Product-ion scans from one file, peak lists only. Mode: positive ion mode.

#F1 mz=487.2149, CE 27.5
|Peak m/z|Intensity|
|---|---|
|60.025|2|
|104.015|2|
|172.828|2|
|487.215|100|

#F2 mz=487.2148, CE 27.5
|Peak m/z|Intensity|
|---|---|
|90.106|1|
|97.029|1|
|153.922|2|
|246.044|2|
|359.391|2|
|487.214|100|

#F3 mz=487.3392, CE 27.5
|Peak m/z|Intensity|
|---|---|
|50.676|4|
|56.286|5|
|58.903|6|
|64.370|4|
|77.630|5|
|93.531|5|
|135.251|5|
|483.248|6|
|487.341|100|

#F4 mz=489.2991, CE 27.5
|Peak m/z|Intensity|
|---|---|
|57.071|3|
|116.964|3|
|165.127|4|
|201.976|3|
|202.943|3|
|489.298|100|

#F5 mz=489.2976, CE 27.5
|Peak m/z|Intensity|
|---|---|
|127.108|1|
|147.925|1|
|447.908|1|
|489.297|100|

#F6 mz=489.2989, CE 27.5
|Peak m/z|Intensity|
|---|---|
|53.894|1|
|57.011|1|
|57.071|1|
|79.055|1|
|107.050|1|
|117.985|1|
|126.954|1|
|159.022|1|
|161.060|2|
|175.079|1|
|187.076|1|
|197.065|1|
|231.283|1|
|250.955|1|
|289.078|1|
|333.007|1|
|348.948|1|
|489.298|100|

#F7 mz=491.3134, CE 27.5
|Peak m/z|Intensity|
|---|---|
|57.071|11|
|67.003|3|
|85.065|4|
|193.128|4|
|321.733|4|
|491.313|100|

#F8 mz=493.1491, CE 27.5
|Peak m/z|Intensity|
|---|---|
|81.034|9|
|91.054|4|
|116.063|4|
|117.071|4|
|122.037|8|
|123.045|7|
|131.049|7|
|137.060|100|
|151.039|6|
|175.075|4|
|253.084|5|
|259.060|7|
|271.059|25|
|420.989|5|
|457.899|5|
|493.149|100|

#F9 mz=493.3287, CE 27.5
|Peak m/z|Intensity|
|---|---|
|57.071|5|
|74.108|2|
|239.905|2|
|242.790|2|
|306.882|3|
|384.941|2|
|462.677|2|
|493.328|100|

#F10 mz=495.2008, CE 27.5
|Peak m/z|Intensity|
|---|---|
|118.073|12|
|313.304|13|
|337.254|14|
|387.358|13|
|435.183|63|
|495.202|100|

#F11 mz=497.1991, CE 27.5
|Peak m/z|Intensity|
|---|---|
|57.071|5|
|137.060|9|
|221.059|7|
|249.055|5|
|279.227|5|
|295.060|27|
|295.093|5|
|351.139|7|
|355.426|5|
|497.197|100|

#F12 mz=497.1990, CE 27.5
|Peak m/z|Intensity|
|---|---|
|81.070|5|
|99.896|3|
|137.060|10|
|182.204|3|
|192.915|4|
|194.070|3|
|202.824|3|
|245.935|4|
|252.866|3|
|271.060|3|
|309.026|4|
|312.819|3|
|380.141|3|
|433.090|6|
|451.101|6|
|479.096|9|
|497.199|100|

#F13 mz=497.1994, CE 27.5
|Peak m/z|Intensity|
|---|---|
|81.070|6|
|85.029|3|
|137.060|4|
|137.132|3|
|252.121|3|
|365.822|3|
|458.478|3|
|497.199|100|

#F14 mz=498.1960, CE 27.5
|Peak m/z|Intensity|
|---|---|
|90.055|100|

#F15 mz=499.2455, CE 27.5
|Peak m/z|Intensity|
|---|---|
|81.071|23|
|135.117|24|
|169.882|26|
|264.922|22|
|499.246|100|

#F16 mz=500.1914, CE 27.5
|Peak m/z|Intensity|
|---|---|
|70.066|10|
|83.050|30|
|106.042|9|
|111.044|26|
|137.060|14|
|147.044|30|
|167.070|12|
|177.054|20|
|191.070|28|
|192.079|33|
|262.107|36|
|277.318|10|
|295.095|11|
|367.116|12|
|500.193|100|

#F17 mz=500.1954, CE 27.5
|Peak m/z|Intensity|
|---|---|
|55.060|13|
|56.966|100|
|95.036|12|
|97.992|14|
|128.041|12|
|139.018|22|
|148.820|12|
|382.788|15|
|391.182|21|
|396.187|30|
|414.197|29|
|419.200|20|
|437.214|32|

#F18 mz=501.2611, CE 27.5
|Peak m/z|Intensity|
|---|---|
|66.024|20|
|67.055|67|
|79.055|40|
|81.070|50|
|91.055|27|
|93.070|35|
|95.086|38|
|110.984|22|
|168.849|22|
|271.201|24|
|302.047|25|
|501.262|100|

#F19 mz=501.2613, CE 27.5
|Peak m/z|Intensity|
|---|---|
|55.055|16|
|57.071|8|
|67.055|21|
|79.055|18|
|81.071|26|
|93.071|25|
|95.086|16|
|96.943|12|
|101.964|10|
|114.997|11|
|121.102|12|
|271.285|12|
|354.099|12|
|401.163|18|
|501.263|100|

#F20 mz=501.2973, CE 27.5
|Peak m/z|Intensity|
|---|---|
|69.039|3|
|204.174|4|
|334.883|4|
|360.785|4|
|501.298|100|

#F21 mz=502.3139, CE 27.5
|Peak m/z|Intensity|
|---|---|
|61.967|4|
|74.000|4|
|107.132|6|
|128.083|5|
|220.212|6|
|338.266|15|
|369.274|5|
|392.471|6|
|502.314|100|

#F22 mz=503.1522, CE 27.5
|Peak m/z|Intensity|
|---|---|
|70.066|9|
|85.029|3|
|410.069|5|
|491.701|5|
|503.151|100|

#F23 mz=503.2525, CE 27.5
|Peak m/z|Intensity|
|---|---|
|56.966|26|
|70.066|5|
|71.086|4|
|116.865|4|
|120.162|4|
|129.915|4|
|147.044|5|
|217.173|4|
|234.234|5|
|291.164|11|
|309.173|60|
|327.185|22|
|332.191|17|
|350.200|100|
|410.219|10|
|443.233|18|

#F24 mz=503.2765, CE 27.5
|Peak m/z|Intensity|
|---|---|
|57.071|6|
|95.049|2|
|121.065|2|
|247.110|3|
|419.148|3|
|503.275|100|

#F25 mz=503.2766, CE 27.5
|Peak m/z|Intensity|
|---|---|
|121.065|11|
|133.101|8|
|152.107|9|
|250.794|9|
|503.275|100|

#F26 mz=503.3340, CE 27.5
|Peak m/z|Intensity|
|---|---|
|67.961|4|
|73.015|4|
|78.095|4|
|171.866|5|
|197.254|4|
|503.336|100|

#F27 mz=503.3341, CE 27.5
|Peak m/z|Intensity|
|---|---|
|54.034|3|
|114.925|3|
|114.933|3|
|157.067|3|
|233.996|3|
|373.959|4|
|464.987|4|
|484.317|4|
|503.335|100|

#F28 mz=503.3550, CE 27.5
|Peak m/z|Intensity|
|---|---|
|83.845|1|
|94.074|1|
|143.720|1|
|503.355|100|

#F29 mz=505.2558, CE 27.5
|Peak m/z|Intensity|
|---|---|
|62.610|2|
|62.626|2|
|67.132|2|
|68.583|2|
|73.791|2|
|85.726|3|
|85.763|2|
|457.995|3|
|505.255|100|

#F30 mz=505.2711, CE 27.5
|Peak m/z|Intensity|
|---|---|
|57.071|100|
|74.921|39|
|75.097|41|
|76.901|39|
|77.021|53|
|84.896|43|
|105.070|54|
|117.065|43|
|118.992|53|
|182.807|60|
|270.132|58|

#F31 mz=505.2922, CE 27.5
|Peak m/z|Intensity|
|---|---|
|177.056|3|
|211.969|3|
|325.049|3|
|363.242|3|
|423.278|4|
|505.292|100|

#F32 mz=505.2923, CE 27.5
|Peak m/z|Intensity|
|---|---|
|67.055|3|
|290.157|2|
|364.241|3|
|505.293|100|

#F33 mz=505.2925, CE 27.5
|Peak m/z|Intensity|
|---|---|
|55.968|1|
|61.014|1|
|62.997|1|
|105.105|1|
|162.886|1|
|250.059|1|
|414.424|2|
|474.108|1|
|505.292|100|

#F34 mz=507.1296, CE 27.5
|Peak m/z|Intensity|
|---|---|
|53.981|20|
|67.017|26|
|107.049|74|
|137.061|33|
|201.055|32|
|248.146|33|
|269.044|97|
|271.060|100|
|315.698|33|
|409.660|35|
|459.105|85|
|471.102|50|

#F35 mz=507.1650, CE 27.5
|Peak m/z|Intensity|
|---|---|
|57.898|26|
|91.055|30|
|93.021|29|
|137.060|100|
|151.076|33|
|177.055|30|
|199.076|30|
|207.118|36|
|282.826|33|
|362.220|30|
|365.138|55|
|429.133|38|
|461.160|82|

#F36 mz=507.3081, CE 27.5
|Peak m/z|Intensity|
|---|---|
|55.893|4|
|57.070|5|
|68.942|4|
|115.936|4|
|161.060|28|
|175.100|5|
|210.017|5|
|230.750|5|
|245.117|6|
|507.306|100|

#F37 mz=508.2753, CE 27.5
|Peak m/z|Intensity|
|---|---|
|70.066|100|
|86.097|5|
|120.081|4|
|490.264|8|

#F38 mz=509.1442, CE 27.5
|Peak m/z|Intensity|
|---|---|
|64.973|5|
|122.037|6|
|135.045|13|
|137.060|40|
|151.039|8|
|161.059|7|
|276.045|8|
|307.060|8|
|319.060|10|
|443.112|12|
|452.090|6|
|461.125|30|
|509.144|100|

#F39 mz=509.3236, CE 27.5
|Peak m/z|Intensity|
|---|---|
|57.071|6|
|92.040|2|
|238.980|2|
|286.996|3|
|287.125|36|
|328.152|6|
|462.916|2|
|489.226|3|
|509.324|100|

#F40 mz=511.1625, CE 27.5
|Peak m/z|Intensity|
|---|---|
|118.036|7|
|141.051|12|
|142.035|9|
|143.020|6|
|143.066|8|
|161.077|9|
|165.051|5|
|182.078|9|
|184.046|11|
|184.094|13|
|185.029|8|
|187.057|22|
|196.045|10|
|197.029|6|
|205.067|13|
|208.045|7|
|210.072|45|
|211.057|9|
|228.084|9|
|229.067|100|
|241.067|21|
|245.051|25|
|253.067|6|
|270.094|7|
|289.087|15|
|331.098|23|
|349.109|14|
|511.160|8|

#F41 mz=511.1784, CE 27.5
|Peak m/z|Intensity|
|---|---|
|60.890|4|
|69.034|11|
|85.029|7|
|97.029|9|
|108.127|4|
|115.039|8|
|115.076|6|
|121.101|6|
|167.173|5|
|181.123|15|
|182.126|8|
|511.178|100|

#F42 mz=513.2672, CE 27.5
|Peak m/z|Intensity|
|---|---|
|81.034|4|
|81.070|4|
|86.097|4|
|112.099|2|
|115.867|3|
|120.081|5|
|146.820|3|
|223.033|3|
|294.915|4|
|510.696|4|
|513.267|100|

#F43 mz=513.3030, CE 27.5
|Peak m/z|Intensity|
|---|---|
|56.950|2|
|57.071|3|
|91.055|3|
|105.070|3|
|126.105|3|
|248.823|3|
|440.662|3|
|451.134|3|
|513.303|100|

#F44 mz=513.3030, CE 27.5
|Peak m/z|Intensity|
|---|---|
|56.950|2|
|57.071|3|
|91.055|3|
|105.070|3|
|126.105|3|
|248.823|3|
|440.662|3|
|451.134|3|
|513.303|100|

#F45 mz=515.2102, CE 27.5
|Peak m/z|Intensity|
|---|---|
|64.728|3|
|74.850|3|
|85.029|4|
|118.232|3|
|268.413|4|
|515.210|100|

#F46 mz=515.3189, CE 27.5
|Peak m/z|Intensity|
|---|---|
|67.055|2|
|95.086|1|
|277.036|1|
|292.932|1|
|515.319|100|

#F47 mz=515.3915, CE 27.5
|Peak m/z|Intensity|
|---|---|
|93.924|2|
|295.703|2|
|336.194|2|
|515.391|100|

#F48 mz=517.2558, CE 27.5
|Peak m/z|Intensity|
|---|---|
|93.070|4|
|189.857|5|
|340.104|4|
|369.350|5|
|423.256|5|
|425.181|5|
|455.492|5|
|517.255|100|

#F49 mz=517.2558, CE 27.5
|Peak m/z|Intensity|
|---|---|
|87.978|2|
|95.086|4|
|267.180|2|
|281.751|2|
|517.256|100|

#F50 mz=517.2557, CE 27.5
|Peak m/z|Intensity|
|---|---|
|59.908|4|
|83.983|5|
|298.311|6|
|396.954|6|
|422.970|6|
|498.724|6|
|517.254|100|

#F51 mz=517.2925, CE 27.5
|Peak m/z|Intensity|
|---|---|
|50.050|3|
|59.004|3|
|134.058|4|
|504.763|5|
|517.291|100|

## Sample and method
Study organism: Ginkgo biloba
Acquired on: Q Exactive
Title: Reference metabolome of Ginkgo biloba, several tissues, redundant spectra removed
